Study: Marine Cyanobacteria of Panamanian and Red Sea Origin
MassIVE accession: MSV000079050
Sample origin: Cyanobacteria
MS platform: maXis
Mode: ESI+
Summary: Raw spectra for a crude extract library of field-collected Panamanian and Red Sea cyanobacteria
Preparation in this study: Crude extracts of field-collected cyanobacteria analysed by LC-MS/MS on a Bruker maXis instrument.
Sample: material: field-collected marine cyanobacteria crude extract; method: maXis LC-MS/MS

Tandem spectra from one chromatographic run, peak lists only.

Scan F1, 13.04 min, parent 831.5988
ProductMz  I(rel) [%]
831.595  100
829.595  24
662.469  18
719.469  17
295.117  16
277.105  16
828.623  12
827.637  11
231.101  10
249.113  9
828.560  9
267.093  8
259.128  7
661.471  6
296.125  6
244.174  6
607.337  5
221.079  5
549.341  5
181.099  5
719.565  5
215.115  5
720.473  5
575.409  5
259.100  5
252.179  5
549.266  4
476.301  4
772.513  4
305.144  4
394.223  4
203.104  4
272.174  4
588.398  4
664.391  4
829.949  4

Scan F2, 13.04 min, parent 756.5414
ProductMz  I(rel) [%]
756.539  100
320.147  28
644.411  13
584.392  13
256.131  12
696.518  10
585.399  9
118.122  9
122.097  9
647.450  8
754.613  7
246.145  7
711.370  7
754.556  7
321.153  7
645.417  6
227.081  6
292.155  5
284.129  5
302.139  5
317.174  5
712.374  5
228.136  5
146.116  5
274.143  5
753.482  5
338.156  5
713.379  5
472.270  4
532.280  4
215.071  4
272.712  4
276.166  4
698.542  4
701.481  4
57.969  4

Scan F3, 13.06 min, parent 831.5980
ProductMz  I(rel) [%]
831.596  100
828.615  13
719.471  12
661.452  9
277.105  8
827.623  8
720.470  8
285.097  8
267.089  8
829.581  7
196.107  7
662.476  7
295.119  6
580.443  5
607.350  5
829.524  5
549.338  4
562.399  4
173.129  4
491.496  4
151.055  4
661.375  4
311.297  4
670.487  4
724.609  4
305.179  4
307.149  4
720.525  4
556.348  4
332.145  3
334.161  3
231.106  3
259.095  3
274.147  3
249.111  3
221.081  3

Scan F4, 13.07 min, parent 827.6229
ProductMz  I(rel) [%]
827.619  100
825.594  44
477.318  26
478.323  20
277.107  19
388.245  19
719.453  18
661.462  15
345.220  13
389.216  12
317.225  11
658.507  9
417.298  8
344.206  8
390.218  8
197.116  8
308.087  7
389.250  7
823.547  7
824.538  7
365.196  7
589.394  7
818.113  7
825.691  6
662.473  6
279.087  6
264.095  6
576.434  6
825.427  5
302.211  5
370.191  5
289.079  5
397.086  5
575.410  5
589.328  5
824.609  5

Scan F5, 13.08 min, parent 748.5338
ProductMz  I(rel) [%]
748.530  100
709.380  45
688.509  37
320.148  27
576.389  19
710.388  19
251.091  18
711.385  17
450.282  17
562.418  17
666.528  14
554.403  13
228.090  12
228.143  12
745.532  12
256.136  12
302.135  11
321.150  11
274.140  10
667.532  10
689.525  10
233.081  10
687.479  9
210.073  8
532.402  8
253.108  8
246.140  7
205.084  7
312.219  7
330.152  7
442.282  7
464.255  7
575.365  7
675.537  7
211.058  7
745.427  7

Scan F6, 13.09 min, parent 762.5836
ProductMz  I(rel) [%]
758.542  100
762.578  63
759.563  57
760.577  47
265.108  38
122.099  34
647.445  29
701.499  22
698.547  21
266.106  19
302.137  18
585.383  17
257.137  16
586.394  16
237.111  16
702.488  15
757.521  15
81.071  15
236.147  15
201.091  15
219.097  14
509.312  14
589.358  14
651.464  14
539.349  14
391.165  13
146.116  12
474.276  12
301.063  12
417.235  12
739.499  12
321.156  11
584.389  11
128.107  11
661.471  11
145.100  10

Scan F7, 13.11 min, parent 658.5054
ProductMz  I(rel) [%]
225.076  100
658.504  86
549.341  31
207.066  30
489.319  29
546.377  25
179.071  21
601.447  18
434.253  14
197.081  11
377.193  10
437.218  10
547.380  10
656.488  10
602.446  8
550.344  7
226.081  6
490.318  6
151.074  5
189.056  5
467.337  5
435.254  4
337.207  4
544.358  4

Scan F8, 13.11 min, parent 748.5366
ProductMz  I(rel) [%]
748.534  100
709.381  27
320.148  21
562.414  19
256.137  18
302.139  17
688.516  17
689.517  15
251.091  14
205.087  13
744.537  12
746.536  12
229.124  11
274.147  10
312.145  10
576.389  10
554.403  10
690.515  10
402.265  10
205.116  9
711.372  9
710.383  9
745.542  9
450.288  8
744.596  8
321.149  7
284.142  7
645.452  7
228.087  7
312.216  7
339.160  7
97.107  6
636.387  6
693.346  6
292.150  6
214.160  6

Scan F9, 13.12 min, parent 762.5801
ProductMz  I(rel) [%]
762.582  100
759.561  68
758.543  66
760.576  39
650.452  26
219.101  22
265.110  21
175.113  19
647.434  18
698.515  17
701.489  16
221.086  15
760.514  15
238.112  14
477.253  14
699.519  14
418.257  13
472.272  13
500.389  13
760.227  13
646.424  12
759.399  12
398.314  12
117.093  11
162.083  11
352.141  11
693.459  11
320.159  11
538.338  11
201.091  10
759.233  10
283.122  10
589.366  10
123.096  10
246.151  10
317.218  9

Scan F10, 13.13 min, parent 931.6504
ProductMz  I(rel) [%]
931.643  100
928.678  48
323.110  42
929.655  27
929.685  23
872.632  19
928.610  15
869.638  15
305.103  14
372.178  12
390.184  12
566.284  12
607.256  11
504.251  10
324.120  10
565.279  9
593.274  9
927.680  9
653.303  9
871.620  9
759.496  9
362.160  8
259.095  8
799.531  8
349.177  8
316.148  8
326.171  7
392.273  7
231.098  7
868.654  6
552.257  6
929.570  6
757.546  6
233.124  6
652.315  6
812.608  6

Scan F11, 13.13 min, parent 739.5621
ProductMz  I(rel) [%]
575.426  100
739.560  67
576.426  28
737.508  18
682.504  15
575.496  12
737.625  12
464.306  12
474.381  9
500.389  9
570.372  9
683.503  9
308.283  9
463.307  9
577.431  9
207.102  8
675.460  8
129.113  8
242.112  8
253.080  8
460.235  8
736.575  8
320.154  7
736.492  7
468.344  7
564.425  7
457.339  7
278.126  7
432.226  7
302.209  6
736.674  6
311.297  6
720.458  6
288.117  6
308.134  6
487.391  6

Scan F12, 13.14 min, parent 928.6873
ProductMz  I(rel) [%]
928.680  100
926.664  42
323.110  30
565.267  29
925.631  25
605.259  21
628.302  20
653.307  19
652.313  18
737.535  17
454.250  15
378.273  15
885.546  14
237.125  14
654.299  13
566.287  12
324.110  12
305.112  12
819.528  12
593.262  12
913.577  11
627.820  11
358.211  10
362.156  10
845.594  10
926.588  10
432.208  10
649.311  10
756.537  10
619.289  10
925.928  10
373.174  9
391.190  9
567.281  9
390.184  9
306.114  9

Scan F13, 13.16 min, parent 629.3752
ProductMz  I(rel) [%]
629.371  100
627.804  24
627.357  15
561.284  11
619.285  10
620.301  10
577.296  10
475.230  9
559.264  9
473.235  8
560.271  8
374.213  7
620.065  7
534.253  7
311.295  7
577.839  7
233.123  7
523.276  7
97.010  7
312.241  7
133.104  6
149.118  6
218.100  6
612.461  6
204.086  6
472.220  5
474.228  5
503.239  5
626.616  5
343.204  5
469.232  5
576.279  5
627.487  5
338.186  5
522.308  5
626.692  5

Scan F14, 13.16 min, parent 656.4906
ProductMz  I(rel) [%]
656.485  100
544.359  38
467.330  27
432.228  26
546.369  22
601.446  21
225.075  21
489.321  20
545.353  19
549.337  18
377.198  15
163.110  14
547.377  13
207.066  13
468.341  12
360.234  11
445.322  10
433.243  9
179.072  9
95.054  8
304.120  8
337.200  8
374.210  8
133.070  8
282.198  8
355.234  8
414.217  8
653.471  7
302.103  7
579.457  7
208.068  6
654.510  6
226.078  6
307.072  6
243.085  6
190.056  6

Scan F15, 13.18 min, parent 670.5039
ProductMz  I(rel) [%]
670.501  100
558.374  24
446.250  20
629.370  20
559.378  12
390.258  6
372.231  5
175.114  5
337.230  5
416.326  5
428.234  5
283.266  4
447.253  4
248.146  4
569.431  4
152.051  4
308.269  4
649.498  4
668.537  4
668.604  4
193.122  4
328.231  4
328.087  3
497.377  3
177.090  3
557.408  3
311.297  3
630.370  3
668.324  3
360.238  3
667.488  3
265.182  3
425.314  3
429.313  2
376.230  2
667.374  2

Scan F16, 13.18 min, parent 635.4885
ProductMz  I(rel) [%]
635.482  100
353.230  25
633.464  22
633.422  20
632.492  13
225.078  9
632.576  9
633.277  8
295.184  8
593.451  7
264.125  7
324.287  7
598.405  6
609.308  6
264.267  6
354.233  5

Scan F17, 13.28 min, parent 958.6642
ProductMz  I(rel) [%]
958.659  100
956.647  29
349.124  21
902.611  15
285.113  13
406.190  13
367.130  12
901.605  12
350.137  12
308.172  11
404.181  10
734.386  9
786.508  9
357.197  8
321.129  8
269.088  8
842.580  8
899.639  7
409.236  6
423.215  6
408.200  6
331.124  6
896.618  6
565.229  6
407.192  5
955.671  5
447.194  5
841.592  5

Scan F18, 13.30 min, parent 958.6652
ProductMz  I(rel) [%]
958.662  100
349.127  47
956.650  43
898.634  20
350.135  18
406.188  14
901.594  13
321.132  12
899.639  12
367.139  11
388.179  11
846.568  11
955.647  11
331.121  10
285.113  9
900.635  9
268.299  8
394.220  8
787.518  8
327.112  8
388.234  8
846.507  8
152.086  7
790.465  7
400.218  7
789.511  7
902.608  7
406.230  7
880.642  7
221.084  6
423.198  6
151.075  6
332.179  6
344.177  6
370.165  6
847.559  6

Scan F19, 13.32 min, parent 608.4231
ProductMz  I(rel) [%]
608.418  100
605.420  9
250.150  7
340.326  7
606.469  7
164.922  6
327.232  6
117.067  6
203.151  6
606.378  5
107.081  5
606.424  4
553.275  4

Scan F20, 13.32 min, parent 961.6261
ProductMz  I(rel) [%]
961.626  100
959.664  91
958.657  65
349.129  51
331.114  20
898.635  18
901.601  17
350.128  14
406.182  14
899.646  14
423.200  13
957.641  12
321.132  11
303.125  10
211.120  9
789.475  9
368.143  9
405.181  8
424.194  7
378.200  7
902.590  7
786.504  6
278.154  6
789.535  6
904.643  6
205.083  6
367.139  6
275.123  6
215.080  6
260.847  5
343.169  5
259.129  5
342.173  4
332.115  4
846.524  4
287.128  4

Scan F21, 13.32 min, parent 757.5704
ProductMz  I(rel) [%]
757.568  100
515.379  13
645.444  12
432.240  12
646.448  7
431.255  6
358.235  6
274.141  5
371.105  5
321.122  4
380.187  4
185.057  4
134.093  4
415.036  4
212.166  4
355.082  4
517.375  4
149.049  4
543.378  4
696.516  4
429.082  3
516.388  3
754.595  3
150.048  3
320.150  3
225.038  3
544.382  3
755.546  3
283.043  3
306.207  3
361.042  3
391.243  3
649.384  3
311.285  3
644.412  3
176.137  3

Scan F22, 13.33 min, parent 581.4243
ProductMz  I(rel) [%]
581.421  100
313.179  14
314.180  7
579.446  6
342.212  6
578.428  5
578.692  5
341.213  4
199.145  4
311.231  4
578.654  4

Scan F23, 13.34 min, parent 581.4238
ProductMz  I(rel) [%]
581.420  100
313.182  10
341.205  10
314.184  4
190.903  4
126.065  4
121.097  4
147.127  4
579.441  4
180.106  4
340.219  4
578.667  3
342.206  3
315.195  3

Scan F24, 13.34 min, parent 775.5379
ProductMz  I(rel) [%]
775.533  100
664.417  12
663.403  10
773.571  7
719.468  6
247.070  5
261.110  4
551.280  4
645.473  4
716.527  4
493.329  3
665.415  3
772.586  3
715.778  3
772.502  3
469.335  3
607.342  3
772.651  2

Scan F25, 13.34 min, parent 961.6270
ProductMz  I(rel) [%]
961.623  100
958.662  76
959.670  55
349.130  15
406.187  12
367.139  11
901.595  10
957.647  10
405.188  8
285.113  8
902.594  8
331.118  8
146.120  6
959.784  6
423.207  6
303.122  6
257.114  6
322.137  5
351.139  5
903.613  5
313.105  5
339.099  5
407.194  5
350.132  5
388.185  5
789.501  5
847.544  5
848.523  5
267.100  5
280.173  4
730.427  4
417.199  4
578.386  4
845.515  4
841.581  4
220.111  4

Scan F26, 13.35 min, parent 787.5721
ProductMz  I(rel) [%]
787.568  100
786.039  5
334.204  5
370.254  5
785.526  5
225.150  5
438.211  5
507.259  4
784.585  3
537.371  3
785.668  3
550.494  3
784.492  3

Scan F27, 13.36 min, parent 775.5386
ProductMz  I(rel) [%]
775.535  100
663.410  22
551.286  11
664.413  8
603.385  7
773.590  7
607.339  5
265.069  5
772.616  4
267.088  4
330.759  4
773.538  4
771.564  4
536.288  4
589.326  4
600.227  4
351.222  3
773.483  3
265.181  3
717.104  3
719.472  3
663.339  3
772.560  3
221.077  3
772.477  3
217.104  3
259.116  3
665.420  3
219.061  3
552.276  3
754.647  3
773.721  3
717.514  2
223.096  2
257.129  2
666.429  2

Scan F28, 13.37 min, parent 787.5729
ProductMz  I(rel) [%]
787.569  100
785.550  6
786.046  4
625.525  4
310.145  3
784.597  3
171.152  3
233.186  3
533.378  3
538.387  3
785.492  3
785.668  2
259.093  2
718.579  2
676.535  2

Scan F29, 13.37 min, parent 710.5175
ProductMz  I(rel) [%]
710.515  100
432.219  48
269.192  13
433.224  13
706.520  13
707.512  11
270.195  10
707.455  10
434.225  10
708.674  9
708.531  8
336.233  8
334.193  7
264.194  7
595.402  6
366.239  6
189.113  6
268.164  6
691.639  6
369.261  5
360.246  5
367.235  5
105.071  5
368.258  5
337.247  5
453.379  5
122.057  4

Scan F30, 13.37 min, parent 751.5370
ProductMz  I(rel) [%]
751.533  100
497.306  17
495.294  15
709.373  14
749.509  7
710.397  6
496.300  6
381.148  5
711.380  5
581.417  5
747.712  5
748.566  5
289.144  5
434.821  4
749.600  4
376.346  4
254.986  4
601.265  4
430.362  4
249.144  4
748.727  4
239.237  3
749.666  3
263.098  3

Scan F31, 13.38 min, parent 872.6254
ProductMz  I(rel) [%]
872.624  100
870.607  41
323.111  16
815.556  11
760.494  11
869.658  10
362.158  9
305.099  9
374.199  8
321.172  8
463.312  8
759.489  8
259.094  7
761.531  7
247.925  7
701.486  7
812.602  7
595.292  6
816.568  6
757.535  6
261.113  6
446.380  6
593.367  6
703.434  6
762.535  6
598.399  5
231.093  5
287.092  5
869.501  5
349.242  5
420.195  5
704.475  5
360.148  5
704.429  5
817.591  5
351.183  5

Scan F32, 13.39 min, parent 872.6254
ProductMz  I(rel) [%]
872.623  100
870.604  37
323.117  21
305.104  13
815.567  12
813.607  10
277.110  9
259.097  9
703.440  8
763.463  8
598.309  7
812.609  7
817.582  6
290.177  6
700.477  6
288.153  6
420.198  5
758.481  5
362.166  5
127.042  5
503.244  5
761.502  5
337.141  5
759.490  5
123.099  5
760.494  4
816.576  4
870.038  4
533.253  4
592.345  4
869.669  4
869.760  4
324.124  4
589.365  4
534.327  4
559.279  4

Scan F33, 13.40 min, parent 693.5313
ProductMz  I(rel) [%]
693.526  100
411.277  17
691.466  16
689.649  9
690.508  9
164.113  6
230.080  6
149.121  6
651.495  6
353.227  4
690.577  4

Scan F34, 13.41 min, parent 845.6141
ProductMz  I(rel) [%]
845.611  100
843.607  71
842.650  31
783.590  15
235.094  12
734.500  12
785.605  11
843.420  11
733.470  11
730.538  10
784.613  10
761.596  9
172.079  9
168.068  9
279.084  9
672.453  9
323.166  8
297.100  8
731.473  8
622.387  7
453.292  6
551.490  6
671.449  6
611.335  6
762.597  6
493.352  6
604.441  5
674.490  5
841.608  5

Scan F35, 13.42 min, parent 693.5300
ProductMz  I(rel) [%]
693.528  100
691.456  16
411.265  10
690.653  10
690.530  7
689.627  7
311.297  7
432.299  6
651.487  6
211.079  6
412.286  6
663.363  6
690.607  4
678.536  4
553.404  4
628.920  4

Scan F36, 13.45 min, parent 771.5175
ProductMz  I(rel) [%]
771.515  100
265.070  39
663.404  36
767.681  30
267.090  30
162.090  28
516.257  26
769.632  23
108.081  22
695.542  22
222.092  22
420.287  21
467.270  21
598.759  21
719.464  20
515.235  20
533.274  20
480.333  19
685.482  19
191.073  19
221.081  18
299.105  18
317.185  16
437.194  15
551.281  15
768.516  15
219.057  15
713.566  14
716.514  14
247.052  14
233.082  13
519.418  12
768.670  12

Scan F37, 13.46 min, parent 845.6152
ProductMz  I(rel) [%]
845.609  100
843.604  39
842.644  23
783.592  16
784.581  13
785.586  11
235.096  11
733.487  10
279.089  8
211.142  8
565.245  7
673.463  7
734.478  7
505.231  7
621.358  7
623.388  6
491.350  6
843.540  6
277.149  6
306.125  6
307.146  6
671.454  6
323.155  5
622.387  5
674.467  5
675.469  5
503.259  5
303.154  5
314.294  5
836.285  5
842.358  5
217.140  5
295.171  5
786.585  5
186.141  5
217.087  5

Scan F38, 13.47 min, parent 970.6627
ProductMz  I(rel) [%]
970.653  100
968.709  23
418.178  15
351.111  13
911.645  13
298.181  12
372.178  12
354.182  12
861.570  10
802.552  10
400.176  9
913.673  9
425.051  9
327.176  8
243.106  8
858.533  8
146.116  8
967.632  8
910.625  7
305.109  7
798.527  7
323.118  6
333.096  6
259.096  6
287.095  6
326.169  6
967.693  6
471.275  6
577.243  5

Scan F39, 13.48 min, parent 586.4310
ProductMz  I(rel) [%]
586.430  100
131.085  19
152.052  17
358.224  14
178.069  14
584.567  11
91.052  11
204.091  11
116.052  11
326.191  9
151.053  9
327.194  8
143.087  7
344.207  7
185.141  7
274.160  7
584.394  7
150.040  7
156.043  7
109.098  6
119.070  6
128.063  6
187.149  6
105.069  6
153.053  6
154.075  5
163.059  5
95.084  5
181.097  5
376.224  5
157.101  5
584.441  5
258.126  4
259.149  4
218.097  4
582.544  4

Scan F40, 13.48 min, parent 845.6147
ProductMz  I(rel) [%]
845.609  100
842.637  17
843.613  16
785.590  9
786.585  8
673.467  6
436.237  6
649.482  6
730.530  6
621.363  5
733.480  5
787.607  5
235.096  5
261.080  5
323.152  5
297.095  5
731.529  4
277.148  4
280.085  4
783.583  4
735.468  4
842.503  4
178.087  4
841.676  4
207.097  3
671.448  3
784.602  3
843.449  3
519.290  3
562.341  3
674.471  3
788.614  3
251.092  3
734.485  3
761.593  3
843.199  3
